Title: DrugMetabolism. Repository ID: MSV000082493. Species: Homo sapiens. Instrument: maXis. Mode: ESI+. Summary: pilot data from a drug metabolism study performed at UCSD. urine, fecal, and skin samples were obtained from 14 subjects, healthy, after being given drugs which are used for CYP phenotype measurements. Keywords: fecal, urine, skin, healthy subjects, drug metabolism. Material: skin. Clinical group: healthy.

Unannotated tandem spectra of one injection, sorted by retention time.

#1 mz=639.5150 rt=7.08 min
m/z (Th) | Abundance
----- | -----
637.537 | 999
639.520 | 650
133.081 | 89
619.005 | 41

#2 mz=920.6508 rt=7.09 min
m/z (Th) | Abundance
----- | -----
917.690 | 999
918.693 | 626
117.088 | 344
273.188 | 286
244.164 | 266
916.622 | 259
917.120 | 258
233.176 | 252
175.132 | 248
186.123 | 235
99.075 | 214
302.211 | 185
447.295 | 183
157.118 | 160
795.543 | 152
331.228 | 144
389.260 | 122
621.430 | 120
101.093 | 107
619.404 | 103
679.469 | 100
115.070 | 99
563.375 | 98
360.256 | 97
206.139 | 89
235.160 | 89
677.446 | 87
264.177 | 80
506.335 | 79
793.529 | 79
853.593 | 75
302.707 | 74
293.217 | 70
503.312 | 69
561.358 | 67
214.134 | 63

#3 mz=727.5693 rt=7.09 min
m/z (Th) | Abundance
----- | -----
727.570 | 999
725.585 | 244
724.582 | 171
723.580 | 125
725.491 | 78
725.840 | 68
309.281 | 61
256.239 | 37
133.084 | 36
233.179 | 30
413.370 | 30
724.487 | 28
686.435 | 27
217.158 | 25
725.164 | 21
310.291 | 20
381.333 | 20
475.367 | 20
129.107 | 19
209.139 | 19
298.180 | 19
669.434 | 18
663.452 | 18
724.992 | 18
157.121 | 17
295.195 | 17
262.193 | 15
351.307 | 15
412.412 | 15
465.174 | 15
608.390 | 15
121.067 | 14
197.108 | 14
313.253 | 14
390.236 | 14
393.363 | 14

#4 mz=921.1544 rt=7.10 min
m/z (Th) | Abundance
----- | -----
917.687 | 999
918.690 | 704
273.185 | 258
233.174 | 245
244.167 | 241
302.206 | 212
117.087 | 192
215.141 | 189
293.199 | 187
621.422 | 169
175.131 | 155
157.121 | 146
917.120 | 143
737.500 | 126
795.546 | 115
916.607 | 112
101.091 | 110
302.713 | 110
214.137 | 108
99.075 | 92
918.128 | 92
563.380 | 90
506.352 | 87
679.461 | 83
115.074 | 82
677.440 | 80
360.246 | 76
680.466 | 75
264.183 | 73
331.233 | 70
371.240 | 70
159.137 | 65
561.358 | 60
503.321 | 59
853.589 | 58
186.118 | 57

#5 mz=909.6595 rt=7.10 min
m/z (Th) | Abundance
----- | -----
175.132 | 999
117.087 | 705
233.175 | 652
255.232 | 623
262.195 | 497
291.216 | 489
204.154 | 393
101.094 | 365
115.070 | 316
99.076 | 292
137.104 | 234
159.136 | 228
166.125 | 219
108.081 | 208
349.262 | 197
215.164 | 177
261.186 | 168
231.162 | 164
309.229 | 153
302.206 | 141
292.220 | 133
224.165 | 130
177.115 | 108
483.351 | 104
251.187 | 99
679.459 | 99
81.065 | 95
350.266 | 95
708.449 | 95
541.393 | 93
229.143 | 91
320.238 | 91
523.395 | 91
715.537 | 91
348.243 | 86
411.369 | 86

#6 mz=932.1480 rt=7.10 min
m/z (Th) | Abundance
----- | -----
932.146 | 999
930.635 | 192
929.671 | 175
929.159 | 126
930.161 | 66
737.505 | 51
302.209 | 41
928.664 | 38
99.076 | 34
186.119 | 34
928.148 | 28
927.643 | 27
445.273 | 26
447.290 | 26
233.207 | 26
563.382 | 25
795.547 | 25
117.094 | 24
159.141 | 24
258.151 | 24
507.351 | 22
564.373 | 21
719.485 | 21
137.102 | 20
302.276 | 20
360.233 | 19
389.266 | 19
621.404 | 19
622.421 | 19
724.497 | 19
343.248 | 18
909.974 | 18
281.200 | 18
741.343 | 18
233.162 | 17
485.336 | 17

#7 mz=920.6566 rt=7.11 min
m/z (Th) | Abundance
----- | -----
917.693 | 999
918.690 | 515
175.131 | 435
273.187 | 321
563.371 | 256
917.117 | 224
244.166 | 210
621.411 | 207
331.232 | 199
215.143 | 194
233.175 | 193
679.467 | 189
853.586 | 174
99.075 | 159
117.087 | 145
911.628 | 140
302.210 | 139
916.624 | 137
795.552 | 130
505.337 | 123
186.125 | 115
447.294 | 114
360.248 | 113
389.255 | 113
737.510 | 112
331.728 | 110
680.456 | 85
264.178 | 80
619.395 | 78
272.176 | 75
738.513 | 72
797.537 | 72
157.118 | 71
360.756 | 70
291.221 | 67
87.042 | 60

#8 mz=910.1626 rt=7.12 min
m/z (Th) | Abundance
----- | -----
175.133 | 999
233.175 | 995
117.088 | 693
115.072 | 444
204.154 | 410
291.214 | 393
137.105 | 343
255.230 | 339
349.255 | 326
157.123 | 278
262.191 | 252
87.039 | 211
271.707 | 205
101.092 | 192
407.297 | 190
367.270 | 173
99.077 | 168
300.722 | 164
195.146 | 158
350.278 | 145
146.109 | 138
697.525 | 130
196.153 | 127
217.178 | 127
349.764 | 125
291.716 | 123
483.354 | 123
541.402 | 123
425.312 | 121
234.178 | 119
263.194 | 117
320.242 | 112
320.734 | 110
599.430 | 110
229.145 | 108
715.528 | 108

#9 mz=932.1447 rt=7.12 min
m/z (Th) | Abundance
----- | -----
932.146 | 999
930.640 | 201
929.170 | 158
929.663 | 112
930.173 | 81
233.170 | 48
737.497 | 44
186.121 | 39
505.341 | 39
622.421 | 34
927.667 | 31
389.246 | 30
293.693 | 29
506.354 | 28
244.167 | 26
563.368 | 25
853.573 | 25
311.213 | 24
360.250 | 24
197.113 | 23
269.238 | 23
795.544 | 22
737.559 | 22
929.515 | 21
302.212 | 20
928.674 | 20
457.336 | 20
929.236 | 19
235.157 | 18
930.565 | 18
854.589 | 17
200.121 | 16
835.570 | 16
215.144 | 15
255.233 | 15
929.415 | 15

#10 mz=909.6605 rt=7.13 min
m/z (Th) | Abundance
----- | -----
175.132 | 999
233.174 | 745
117.088 | 670
291.217 | 564
108.084 | 393
137.105 | 376
262.196 | 351
349.261 | 320
157.119 | 282
115.072 | 280
255.232 | 258
101.091 | 244
204.153 | 242
320.239 | 241
166.127 | 193
195.144 | 193
99.076 | 169
425.315 | 164
309.229 | 163
224.169 | 135
367.270 | 124
407.299 | 122
387.286 | 121
271.709 | 120
234.179 | 117
329.241 | 109
231.160 | 105
483.354 | 105
541.398 | 103
378.279 | 94
599.438 | 93
408.308 | 91
87.041 | 90
350.266 | 80
176.134 | 69
118.092 | 68

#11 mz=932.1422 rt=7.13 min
m/z (Th) | Abundance
----- | -----
932.144 | 999
929.664 | 165
929.156 | 83
930.168 | 82
302.207 | 37
117.086 | 34
186.124 | 28
928.657 | 28
215.146 | 26
679.470 | 26
233.174 | 24
737.504 | 23
853.582 | 23
505.330 | 22
564.372 | 20
796.541 | 19
928.752 | 19
389.262 | 19
930.512 | 19
159.136 | 18
175.130 | 18
302.707 | 17
273.190 | 17
331.211 | 17
621.410 | 16
738.489 | 16
115.073 | 16
244.165 | 16
563.376 | 16
282.745 | 15
561.402 | 14
677.464 | 14
253.199 | 14
921.120 | 14
206.138 | 13
209.035 | 13

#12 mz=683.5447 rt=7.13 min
m/z (Th) | Abundance
----- | -----
683.545 | 999
681.563 | 360
309.278 | 176
680.551 | 145
401.225 | 63
403.246 | 61
108.083 | 32
680.621 | 26
310.282 | 25
402.232 | 25
353.296 | 25
366.133 | 24
137.103 | 24
679.551 | 24
365.130 | 23
233.172 | 22
503.401 | 20
681.440 | 19
195.140 | 19
337.102 | 18
227.196 | 17
620.405 | 17
87.040 | 16
363.258 | 16
391.296 | 16
127.146 | 16
427.355 | 15
123.113 | 15
397.196 | 15
408.289 | 15
528.345 | 15
